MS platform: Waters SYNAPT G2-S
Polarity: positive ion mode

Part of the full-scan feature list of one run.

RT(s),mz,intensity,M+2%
727,327.288,1.6e3,-
727,621.331,1.6e3,-
731,397.161,7.8e3,-
731,491.112,2.8e3,-
731,645.293,2.2e3,-
731,492.271,2.0e3,-
736,387.288,9.2e3,-
736,285.221,8.0e3,-
736,221.081,6.3e3,-
736,267.210,6.3e3,-
736,557.344,5.4e3,-
736,139.988,3.1e3,-
739,427.283,9.7e3,-
739,796.520,6.3e3,-
739,639.286,4.0e3,-
739,329.247,3.4e3,-
739,465.281,3.0e3,-
739,459.342,2.9e3,-
739,509.303,1.9e3,-
744,506.326,7.1e3,-
748,203.179,1.0e4,-
748,494.289,4.1e3,-
748,610.310,3.7e3,-
760,481.296,6.1e3,-
760,358.171,5.0e3,-
760,153.004,4.4e3,-
760,134.993,3.9e3,-
760,436.377,3.2e3,-
760,597.333,3.2e3,-
760,167.019,2.0e3,-
765,240.099,7.5e3,-
765,166.063,5.8e3,-
774,419.254,8.8e3,-
774,258.110,7.6e3,-
778,601.275,8.3e3,-
778,496.374,5.2e3,-
778,436.281,5.1e3,-
778,227.178,3.0e3,-
786,293.225,8.9e3,-
786,398.268,7.1e3,-
786,608.389,5.7e3,-
786,505.230,5.1e3,-
786,155.011,4.6e3,-
786,481.278,4.2e3,-
786,464.277,2.7e3,-
786,753.513,2.4e3,-
790,269.226,7.1e3,-
790,580.430,3.9e3,-
790,816.573,3.1e3,-
790,481.230,2.6e3,-
790,759.954,2.2e3,-
795,774.561,8.3e3,-
795,762.578,6.0e3,-
795,522.279,5.5e3,-
795,648.422,5.4e3,-
795,772.581,5.3e3,-
795,703.569,2.2e3,-
795,814.555,2.0e3,-
795,759.637,1.9e3,-
795,759.222,1.9e3,-
799,627.532,8.8e3,-
799,758.613,7.0e3,-
799,759.523,4.4e3,-
799,550.626,3.6e3,-
799,838.549,3.3e3,-
799,759.426,3.2e3,-
799,840.489,2.4e3,-
799,784.503,2.1e3,-
804,288.240,3.7e3,-
804,820.586,3.3e3,-
804,203.179,3.3e3,-
804,776.569,3.0e3,-
808,828.490,9.6e3,-
808,719.460,9.5e3,-
808,743.458,8.1e3,-
808,736.488,7.9e3,-
808,781.503,4.2e3,-
808,243.210,3.5e3,-
808,614.481,2.9e3,-
808,758.482,2.9e3,-
808,796.583,2.7e3,-
808,759.465,2.4e3,-
808,759.751,2.3e3,-
811,525.432,7.9e3,-
811,525.333,6.9e3,-
816,843.654,3.9e3,-
816,163.148,2.6e3,-
820,241.195,6.2e3,-
820,830.488,3.1e3,-
820,123.117,2.5e3,-
820,766.575,2.1e3,-
820,759.434,1.8e3,-
825,849.541,9.4e3,-
825,747.488,9.2e3,-
825,480.380,8.5e3,-
825,829.498,6.2e3,-
825,772.542,5.5e3,-
825,758.517,5.1e3,-
825,759.685,5.0e3,-
825,671.498,4.8e3,-
825,676.451,4.7e3,-
825,808.017,3.2e3,-
825,759.874,1.8e3,-
825,760.437,1.7e3,-
825,760.116,1.6e3,-
829,133.101,6.2e3,-
829,177.164,5.5e3,-
829,107.086,5.3e3,-
829,576.398,4.2e3,-
829,808.071,3.9e3,-
829,807.227,3.2e3,-
829,807.990,2.9e3,-
829,772.588,2.7e3,-
829,562.379,2.3e3,-
829,404.245,2.0e3,-
829,807.338,1.9e3,-
834,807.966,7.0e3,-
834,702.466,5.8e3,-
834,282.278,3.7e3,-
834,806.966,3.6e3,-
834,806.917,3.5e3,-
834,702.505,3.1e3,-
834,760.093,2.0e3,-
834,807.866,1.9e3,-
834,807.247,1.9e3,-
834,807.149,1.7e3,-
834,758.467,1.5e3,-
838,807.618,8.2e3,-
838,807.480,4.2e3,-
838,808.175,4.1e3,-
838,828.475,4.0e3,-
838,808.267,3.7e3,-
838,411.306,2.6e3,-
838,807.126,2.2e3,-
841,824.576,6.7e3,-
841,808.278,2.8e3,-
841,806.064,1.9e3,-
846,838.519,7.8e3,-
846,738.503,7.4e3,-
846,520.374,5.5e3,-
846,806.468,4.9e3,-
846,425.324,4.8e3,-
846,718.531,3.2e3,-
846,808.088,3.0e3,-
846,807.212,2.7e3,-
846,808.248,2.7e3,-
850,678.468,8.4e3,-
850,610.180,8.2e3,-
850,690.467,3.4e3,-
850,836.510,3.3e3,-
850,808.307,2.6e3,-
850,807.639,2.5e3,-
850,808.044,2.1e3,-
850,833.501,2.0e3,-
855,704.481,6.4e3,-
855,812.527,4.9e3,-
855,594.411,3.9e3,-
855,718.540,3.4e3,-
855,840.546,3.3e3,-
855,811.461,3.2e3,-
855,825.576,2.8e3,-
855,714.504,2.3e3,-
855,806.954,1.9e3,-
859,830.502,9.9e3,-
859,747.489,9.0e3,-
859,824.538,8.9e3,-
859,836.529,8.4e3,-
859,719.458,7.7e3,-
859,501.293,7.6e3,-
859,643.467,7.4e3,-
859,523.357,7.4e3,-
859,741.444,7.2e3,-
859,311.126,6.5e3,-
859,828.497,5.8e3,-
859,772.499,5.7e3,-
859,844.581,5.0e3,-
859,832.516,4.6e3,108
859,717.439,3.9e3,-
859,753.526,2.9e3,-
859,723.483,2.9e3,-
859,661.535,2.8e3,-
859,822.602,2.6e3,-
859,795.576,2.5e3,-
859,735.434,2.5e3,-
859,595.466,2.4e3,-
859,832.485,2.2e3,-
859,759.493,2.2e3,-
859,842.562,2.1e3,-
859,136.062,1.7e3,-
864,748.524,9.4e3,-
864,728.518,9.2e3,-
864,843.577,5.7e3,-
864,826.588,4.2e3,-
864,785.505,2.7e3,-
864,617.511,2.6e3,-
864,690.503,2.4e3,-
864,579.532,2.3e3,-
864,773.557,2.0e3,-
864,696.573,1.8e3,-
864,838.621,1.8e3,-
864,464.280,1.7e3,-
864,698.589,1.5e3,-
864,589.480,1.4e3,-
868,798.561,1.0e4,-
868,783.434,7.5e3,49
868,800.577,5.8e3,-
868,783.505,4.9e3,-
868,684.198,3.8e3,-
868,647.458,3.1e3,-
868,601.274,3.1e3,-
868,682.595,2.9e3,-
868,383.317,2.7e3,-
868,769.587,2.4e3,-
868,635.520,2.2e3,-
868,842.597,1.9e3,-
868,677.509,1.7e3,-
868,240.232,1.3e3,-
871,656.579,3.1e3,-
871,831.631,2.4e3,-
871,772.590,2.4e3,-
871,355.068,2.2e3,-
871,747.557,1.9e3,-
871,133.086,1.5e3,-
871,834.501,1.5e3,-
876,800.456,5.4e3,-
876,816.582,5.3e3,-
876,281.050,4.4e3,-
876,842.585,3.1e3,-
876,802.587,2.6e3,-
876,383.312,1.8e3,-
876,668.284,1.8e3,-
876,840.589,1.8e3,-
880,808.516,8.2e3,-
880,809.449,6.5e3,-
880,769.543,6.0e3,-
880,794.604,5.1e3,-
880,789.612,3.2e3,-
880,311.257,2.7e3,-
880,551.500,2.3e3,-
880,593.511,2.3e3,-
880,642.269,1.4e3,-
880,552.504,1.3e3,-
885,590.356,9.4e3,-
885,816.571,5.6e3,-
885,669.482,2.9e3,-
885,834.535,2.7e3,-
885,831.648,1.5e3,-
889,578.415,6.0e3,-
889,830.514,5.1e3,-
889,796.575,4.6e3,-
889,601.250,3.9e3,-
889,534.389,3.7e3,-
889,822.596,3.0e3,-
889,293.225,2.7e3,-
894,413.265,8.3e3,-
894,557.285,8.1e3,-
894,595.241,8.0e3,-
894,772.579,7.2e3,-
894,768.587,4.4e3,-
894,782.912,3.2e3,-
894,311.236,3.1e3,-
894,603.530,3.1e3,-
894,783.128,2.8e3,-
894,758.218,2.2e3,-
894,773.497,2.1e3,-
894,783.008,2.1e3,-
894,784.157,1.5e3,-
897,784.007,3.4e3,-
897,782.953,2.8e3,-
897,783.792,2.6e3,-
897,801.501,2.5e3,-
897,784.331,2.4e3,-
897,784.100,2.3e3,-
897,848.610,1.8e3,-
901,723.491,7.0e3,-
901,836.544,4.8e3,-
901,787.464,4.5e3,-
901,810.524,4.4e3,-
901,784.235,4.3e3,-
901,805.502,4.2e3,-
901,515.309,3.9e3,-
901,783.759,3.7e3,-
901,783.445,3.5e3,-
901,784.472,3.3e3,-
901,783.868,2.5e3,-
901,739.461,2.4e3,-
901,782.813,2.1e3,-
901,783.215,2.1e3,-
906,782.618,8.7e3,-
906,436.248,3.6e3,-
906,782.979,2.0e3,-
906,795.553,2.0e3,-
906,185.132,1.2e3,-
910,746.562,9.9e3,-
910,708.508,8.1e3,-
910,456.216,7.9e3,-
910,838.553,6.3e3,-
910,776.461,6.0e3,-
910,788.539,5.2e3,-
910,309.220,4.4e3,-
910,735.569,4.2e3,-
910,494.172,4.1e3,-
910,251.047,3.9e3,-
910,813.540,3.2e3,-
910,783.349,2.9e3,-
910,472.190,2.7e3,-
910,846.598,2.2e3,-
910,281.225,2.2e3,-
910,803.478,2.2e3,-
910,782.295,1.6e3,-
915,714.503,9.0e3,-
915,840.573,6.5e3,88
915,814.563,6.4e3,-
915,573.485,6.0e3,-
915,806.507,5.1e3,-
915,478.198,4.4e3,-
915,782.467,3.9e3,-
915,555.266,2.2e3,-
915,839.570,1.6e3,-
915,783.887,1.6e3,-
919,840.544,7.0e3,-
919,770.475,5.4e3,-
919,783.490,4.9e3,-
919,773.582,4.4e3,-
919,780.504,3.2e3,-
919,805.477,2.3e3,-
919,813.615,2.3e3,-
919,725.557,2.2e3,-
919,581.274,1.5e3,-
924,785.449,1.0e4,30
924,754.474,9.3e3,-
924,840.557,9.1e3,-
924,780.493,8.4e3,-
924,441.296,5.5e3,-
924,230.247,4.6e3,-
924,547.240,4.5e3,-
924,363.171,4.0e3,-
924,475.297,3.9e3,-
924,782.501,3.4e3,-
924,577.515,3.3e3,-
924,124.087,1.8e3,-
927,841.550,6.0e3,-
927,641.266,5.9e3,-
927,841.493,5.6e3,-
927,550.626,5.1e3,-
927,553.249,3.7e3,-
927,645.482,3.6e3,-
927,387.287,3.4e3,-
927,836.510,2.2e3,-
927,240.232,1.5e3,-
931,465.234,8.9e3,-
931,485.201,7.8e3,-
931,467.203,7.6e3,-
931,335.073,6.3e3,-
931,483.177,5.8e3,-
931,669.296,5.8e3,-
931,443.251,5.7e3,-
931,633.238,5.5e3,-
931,463.220,4.8e3,-
931,561.280,4.3e3,-
931,635.255,4.0e3,-
931,815.553,3.7e3,-
931,706.536,3.1e3,-
931,619.468,2.8e3,-
931,773.509,2.3e3,-
931,695.459,2.1e3,-
931,203.179,2.0e3,-
931,379.283,1.3e3,-
936,317.062,9.4e3,-
936,155.011,8.9e3,-
936,520.263,8.8e3,-
936,701.555,8.7e3,-
936,725.551,7.2e3,-
936,421.270,6.9e3,-
936,587.294,6.5e3,-
936,784.506,6.3e3,-
936,806.491,6.1e3,-
936,441.238,6.0e3,-
936,723.538,5.5e3,-
936,834.511,5.4e3,-
936,562.324,5.4e3,-
936,837.541,4.9e3,-
936,721.474,4.8e3,-
936,719.458,4.7e3,-
936,645.334,4.6e3,-
936,627.290,4.6e3,-
936,579.290,4.2e3,-
936,823.568,3.9e3,-
936,464.384,3.9e3,-
936,271.241,3.8e3,-
936,849.521,3.5e3,-
936,811.527,3.2e3,-
936,429.319,3.1e3,-
936,824.515,3.0e3,-
936,667.313,2.9e3,-
936,118.087,2.7e3,-
936,508.410,2.7e3,-
940,546.350,9.5e3,-
940,480.272,8.5e3,-
940,518.319,2.8e3,-
